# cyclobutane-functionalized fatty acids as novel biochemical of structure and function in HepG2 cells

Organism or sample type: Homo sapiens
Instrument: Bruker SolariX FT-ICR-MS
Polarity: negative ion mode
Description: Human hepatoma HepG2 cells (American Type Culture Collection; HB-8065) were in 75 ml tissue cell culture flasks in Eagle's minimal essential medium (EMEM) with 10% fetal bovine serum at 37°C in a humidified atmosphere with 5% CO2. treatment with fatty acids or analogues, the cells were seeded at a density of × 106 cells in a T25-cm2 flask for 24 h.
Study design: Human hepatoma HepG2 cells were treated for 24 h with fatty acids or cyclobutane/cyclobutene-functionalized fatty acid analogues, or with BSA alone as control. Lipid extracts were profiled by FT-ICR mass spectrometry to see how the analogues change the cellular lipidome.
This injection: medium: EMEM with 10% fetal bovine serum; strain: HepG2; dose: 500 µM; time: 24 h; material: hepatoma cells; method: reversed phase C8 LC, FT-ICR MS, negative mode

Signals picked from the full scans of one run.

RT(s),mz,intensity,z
3092,804.575,1.3e5,-
3092,275.047,5.5e4,-
3096,268.202,1.0e5,-
3096,669.085,9.7e4,-
3098,672.069,7.2e4,-
3101,778.544,9.2e4,-
3101,775.576,8.7e4,-
3102,276.875,8.5e4,-
3108,223.036,7.7e4,-
3110,669.085,9.1e4,-
3117,194.927,1.1e5,-
3121,223.036,6.8e4,-
3128,828.083,1.1e5,-
3129,669.057,1.3e5,-
3155,981.097,1.2e5,-
3161,669.055,7.6e4,-
3186,669.057,8.1e4,-
3192,828.082,9.9e4,-
3213,669.056,1.0e5,-
3216,223.036,5.8e4,-
3229,223.036,6.0e4,-
3247,981.097,1.1e5,-
3251,223.036,6.2e4,-
3262,982.099,8.2e4,-
3273,981.098,1.4e5,-
3327,223.036,6.0e4,-
3336,828.084,6.4e4,-
3345,981.098,1.0e5,-
3346,669.058,8.6e4,-
3359,669.057,8.9e4,-
3374,669.054,7.2e4,-
3389,223.036,6.7e4,-
3402,981.097,1.3e5,-
3422,671.079,7.0e4,-
3447,669.057,8.1e4,-
3457,223.036,5.9e4,-
3463,981.098,1.1e5,-
3469,981.097,1.1e5,-
3513,981.097,1.1e5,-
3525,982.098,8.7e4,-
3553,650.706,7.6e4,-
3555,981.095,1.0e5,1
3555,828.081,8.2e4,-
3583,672.067,6.0e4,-
